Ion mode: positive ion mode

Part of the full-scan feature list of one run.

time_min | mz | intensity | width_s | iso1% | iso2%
17.06 | 712.687 | 2.6e1 | 5 | - | -
17.06 | 438.376 | 1.8e1 | 6 | - | -
17.06 | 497.492 | 1.5e1 | 7 | - | -
17.06 | 933.515 | 1.2e1 | 6 | - | -
17.06 | 476.416 | 1.2e1 | 5 | - | -
17.06 | 671.608 | 3.4e1 | 3 | - | -
17.06 | 273.172 | 2.7e1 | 7 | - | -
17.06 | 494.467 | 2.6e1 | 7 | - | -
17.06 | 129.991 | 2.4e1 | 22 | - | -
17.06 | 556.582 | 2.1e1 | 4 | - | -
17.06 | 706.539 | 1.5e1 | 3 | - | -
17.06 | 633.481 | 1.5e1 | 5 | - | -
17.07 | 526.534 | 4.6e1 | 12 | - | -
17.07 | 661.625 | 4.5e1 | 3 | - | -
17.07 | 601.536 | 4.1e1 | 7 | - | -
17.07 | 563.528 | 4.1e1 | 8 | - | -
17.07 | 718.723 | 3.3e1 | 6 | - | -
17.07 | 525.509 | 2.6e1 | 4 | - | -
17.07 | 619.446 | 2.3e1 | 3 | - | -
17.07 | 774.650 | 1.5e1 | 4 | - | -
17.08 | 602.552 | 5.0e1 | 7 | - | -
17.08 | 534.500 | 4.2e1 | 4 | - | -
17.08 | 659.626 | 3.7e1 | 6 | - | -
17.08 | 443.338 | 3.5e1 | 9 | - | -
17.08 | 585.507 | 3.4e1 | 3 | - | -
17.08 | 679.682 | 3.0e1 | 5 | - | -
17.08 | 545.472 | 3.0e1 | 5 | - | -
17.08 | 583.606 | 2.6e1 | 5 | - | -
17.08 | 719.535 | 1.7e1 | 4 | - | -
17.08 | 236.980 | 1.2e1 | 5 | - | -
17.09 | 645.605 | 4.7e1 | 14 | - | -
17.09 | 637.636 | 4.5e1 | 9 | - | -
17.09 | 686.655 | 4.3e1 | 9 | - | -
17.09 | 561.506 | 3.7e1 | 4 | - | -
17.09 | 146.985 | 3.5e1 | 9 | - | -
17.09 | 484.382 | 2.2e1 | 12 | - | -
17.09 | 724.708 | 2.2e1 | 5 | - | -
17.09 | 507.465 | 2.0e1 | 4 | - | -
17.09 | 489.324 | 1.9e1 | 3 | - | -
17.10 | 581.573 | 5.2e1 | 7 | - | -
17.10 | 621.606 | 5.1e1 | 7 | - | -
17.10 | 642.590 | 4.5e1 | 8 | - | -
17.10 | 520.485 | 3.9e1 | 7 | - | -
17.10 | 512.520 | 3.0e1 | 7 | - | -
17.10 | 569.590 | 3.0e1 | 4 | - | -
17.10 | 558.491 | 2.9e1 | 10 | - | -
17.10 | 501.380 | 1.3e1 | 6 | - | -
17.11 | 658.624 | 4.7e1 | 3 | - | -
17.11 | 728.661 | 3.2e1 | 4 | - | -
17.11 | 558.479 | 2.7e1 | 7 | - | -
17.11 | 543.456 | 2.6e1 | 11 | - | -
17.11 | 639.547 | 2.6e1 | 5 | - | -
17.11 | 358.267 | 1.3e1 | 4 | - | -
17.12 | 623.622 | 4.4e1 | 5 | - | -
17.12 | 702.677 | 4.2e1 | 8 | - | -
17.12 | 641.575 | 3.7e1 | 16 | - | -
17.12 | 613.545 | 3.3e1 | 3 | - | -
17.12 | 561.515 | 3.1e1 | 6 | - | -
17.12 | 573.499 | 2.9e1 | 4 | - | -
17.12 | 705.539 | 2.7e1 | 4 | - | -
17.12 | 429.320 | 2.5e1 | 5 | - | -
17.12 | 689.570 | 2.3e1 | 9 | - | -
17.12 | 504.444 | 1.7e1 | 4 | - | -
17.12 | 784.724 | 1.6e1 | 4 | - | -
17.12 | 527.530 | 1.4e1 | 6 | - | -
17.12 | 680.675 | 4.8e1 | 6 | - | -
17.12 | 441.302 | 3.7e1 | 4 | - | -
17.12 | 399.315 | 3.4e1 | 7 | - | -
17.12 | 535.497 | 3.4e1 | 7 | - | -
17.12 | 473.353 | 2.4e1 | 10 | - | -
17.12 | 393.301 | 2.2e1 | 7 | - | -
17.12 | 335.282 | 1.6e1 | 7 | - | -
17.12 | 893.485 | 9.2e0 | 3 | - | -
17.13 | 647.613 | 5.2e1 | 4 | - | -
17.13 | 579.560 | 5.2e1 | 6 | - | -
17.13 | 524.512 | 5.1e1 | 14 | - | -
17.13 | 419.313 | 4.3e1 | 5 | - | -
17.13 | 711.650 | 2.4e1 | 7 | - | -
17.13 | 103.957 | 1.9e1 | 3 | - | -
17.14 | 563.535 | 4.5e1 | 9 | - | -
17.14 | 519.462 | 2.3e1 | 15 | - | -
17.14 | 158.970 | 1.9e1 | 4 | - | -
17.14 | 466.434 | 1.8e1 | 5 | - | -
17.15 | 635.627 | 4.9e1 | 6 | - | -
17.15 | 668.631 | 4.5e1 | 4 | - | -
17.15 | 705.525 | 3.1e1 | 3 | - | -
17.15 | 506.470 | 2.7e1 | 4 | - | -
17.15 | 528.429 | 2.3e1 | 7 | - | -
17.16 | 678.682 | 5.2e1 | 7 | - | -
17.16 | 656.605 | 4.9e1 | 8 | - | -
17.16 | 591.569 | 4.5e1 | 4 | - | -
17.16 | 521.484 | 3.5e1 | 14 | - | -
17.16 | 508.479 | 3.2e1 | 9 | - | -
17.16 | 761.555 | 2.8e1 | 4 | - | -
17.16 | 504.449 | 1.7e1 | 7 | - | -
17.16 | 124.090 | 1.6e1 | 14 | - | -
17.17 | 672.620 | 5.0e1 | 7 | - | -
17.17 | 661.647 | 3.3e1 | 4 | - | -
17.17 | 706.502 | 3.0e1 | 5 | - | -
17.17 | 217.107 | 2.9e1 | 17 | - | -
17.17 | 707.502 | 2.9e1 | 6 | - | -
17.17 | 438.395 | 2.2e1 | 3 | - | -
17.17 | 355.286 | 1.7e1 | 9 | - | -
17.17 | 136.027 | 1.3e1 | 6 | - | -
17.17 | 562.534 | 5.1e1 | 5 | - | -
17.17 | 736.544 | 4.8e1 | 7 | - | -
17.17 | 572.519 | 3.3e1 | 5 | - | -
17.17 | 597.611 | 2.8e1 | 3 | - | -
17.17 | 619.430 | 2.5e1 | 4 | - | -
17.17 | 575.408 | 2.4e1 | 7 | - | -
17.17 | 767.525 | 2.2e1 | 2 | - | -
17.18 | 672.638 | 4.9e1 | 12 | - | -
17.18 | 419.321 | 4.6e1 | 11 | - | -
17.18 | 565.548 | 4.5e1 | 18 | - | -
17.18 | 600.546 | 4.1e1 | 8 | - | -
17.18 | 441.306 | 4.0e1 | 6 | - | -
17.18 | 844.645 | 3.5e1 | 5 | - | -
17.18 | 480.454 | 1.6e1 | 8 | - | -
17.19 | 520.488 | 3.1e1 | 5 | - | -
17.19 | 273.171 | 3.0e1 | 2 | - | -
17.19 | 703.687 | 2.4e1 | 5 | - | -
17.20 | 721.524 | 3.8e1 | 4 | - | -
17.20 | 146.983 | 3.2e1 | 6 | - | -
17.20 | 621.426 | 2.1e1 | 5 | - | -
17.20 | 479.432 | 1.6e1 | 7 | - | -
17.21 | 659.618 | 4.2e1 | 8 | - | -
17.21 | 684.631 | 3.7e1 | 6 | - | -
17.21 | 487.367 | 3.6e1 | 6 | - | -
17.21 | 445.314 | 3.5e1 | 9 | - | -
17.21 | 391.285 | 2.4e1 | 8 | - | -
17.21 | 331.212 | 1.8e1 | 9 | - | -
17.21 | 527.424 | 1.6e1 | 7 | - | -
17.22 | 574.533 | 4.8e1 | 6 | - | -
17.22 | 522.502 | 4.3e1 | 9 | - | -
17.22 | 623.633 | 4.0e1 | 4 | - | -
17.22 | 665.662 | 3.9e1 | 4 | - | -
17.22 | 556.464 | 2.9e1 | 4 | - | -
17.22 | 102.093 | 2.4e1 | 11 | - | -
17.22 | 492.447 | 1.7e1 | 3 | - | -
17.22 | 393.306 | 1.6e1 | 3 | - | -
17.22 | 410.350 | 1.4e1 | 4 | - | -
17.23 | 642.593 | 3.5e1 | 5 | - | -
17.23 | 583.599 | 3.4e1 | 10 | - | -
17.23 | 512.513 | 3.2e1 | 4 | - | -
17.23 | 506.472 | 2.4e1 | 3 | - | -
17.23 | 518.471 | 1.9e1 | 5 | - | -
17.23 | 645.604 | 4.7e1 | 14 | - | -
17.23 | 629.564 | 4.4e1 | 8 | - | -
17.23 | 547.493 | 3.5e1 | 14 | - | -
17.23 | 657.595 | 3.4e1 | 4 | - | -
17.23 | 708.715 | 3.4e1 | 3 | - | -
17.23 | 611.640 | 3.4e1 | 9 | - | -
17.23 | 655.577 | 3.1e1 | 4 | - | -
17.23 | 129.988 | 2.7e1 | 5 | - | -
17.23 | 523.497 | 2.7e1 | 3 | - | -
17.23 | 584.502 | 2.2e1 | 5 | - | -
17.23 | 739.685 | 2.0e1 | 6 | - | -
17.24 | 720.708 | 4.4e1 | 10 | - | -
17.24 | 628.562 | 4.0e1 | 8 | - | -
17.24 | 510.493 | 3.9e1 | 9 | - | -
17.24 | 371.280 | 2.5e1 | 4 | - | -
17.24 | 698.226 | 2.5e1 | 8 | - | -
17.24 | 611.528 | 1.9e1 | 3 | - | -
17.25 | 589.546 | 4.5e1 | 11 | - | -
17.25 | 549.514 | 4.5e1 | 27 | - | -
17.25 | 615.553 | 4.0e1 | 15 | - | -
17.25 | 661.655 | 3.3e1 | 4 | - | -
17.25 | 585.513 | 3.2e1 | 8 | - | -
17.25 | 718.705 | 3.2e1 | 4 | - | -
17.25 | 597.620 | 2.8e1 | 5 | - | -
17.25 | 544.474 | 1.9e1 | 4 | - | -
17.25 | 686.218 | 1.7e1 | 8 | - | -
17.26 | 649.631 | 4.5e1 | 4 | - | -
17.26 | 575.537 | 4.2e1 | 4 | - | -
17.26 | 313.240 | 3.1e1 | 9 | - | -
17.26 | 146.986 | 3.0e1 | 4 | - | -
17.26 | 495.468 | 1.9e1 | 6 | - | -
17.26 | 105.956 | 1.2e1 | 4 | - | -
17.27 | 649.642 | 4.9e1 | 8 | - | -
17.27 | 747.548 | 4.3e1 | 5 | - | -
17.27 | 675.640 | 3.9e1 | 13 | - | -
17.27 | 698.645 | 3.6e1 | 9 | - | -
17.27 | 598.621 | 3.4e1 | 9 | - | -
17.27 | 724.687 | 2.6e1 | 6 | - | -
17.27 | 699.213 | 2.1e1 | 6 | - | -
17.27 | 533.363 | 1.4e1 | 5 | - | -
17.28 | 510.505 | 4.3e1 | 4 | - | -
17.28 | 546.496 | 3.6e1 | 8 | - | -
17.28 | 487.358 | 3.5e1 | 5 | - | -
17.28 | 558.502 | 3.4e1 | 6 | - | -
17.28 | 559.492 | 3.2e1 | 5 | - | -
17.28 | 586.534 | 3.2e1 | 3 | - | -
17.28 | 612.555 | 2.8e1 | 5 | - | -
17.28 | 557.477 | 2.8e1 | 7 | - | -
17.28 | 679.685 | 2.8e1 | 8 | - | -
17.28 | 583.492 | 2.4e1 | 11 | - | -
17.28 | 497.480 | 2.0e1 | 4 | - | -
17.28 | 515.434 | 1.3e1 | 5 | - | -
17.28 | 549.501 | 4.3e1 | 4 | - | -
17.28 | 686.665 | 3.7e1 | 3 | - | -
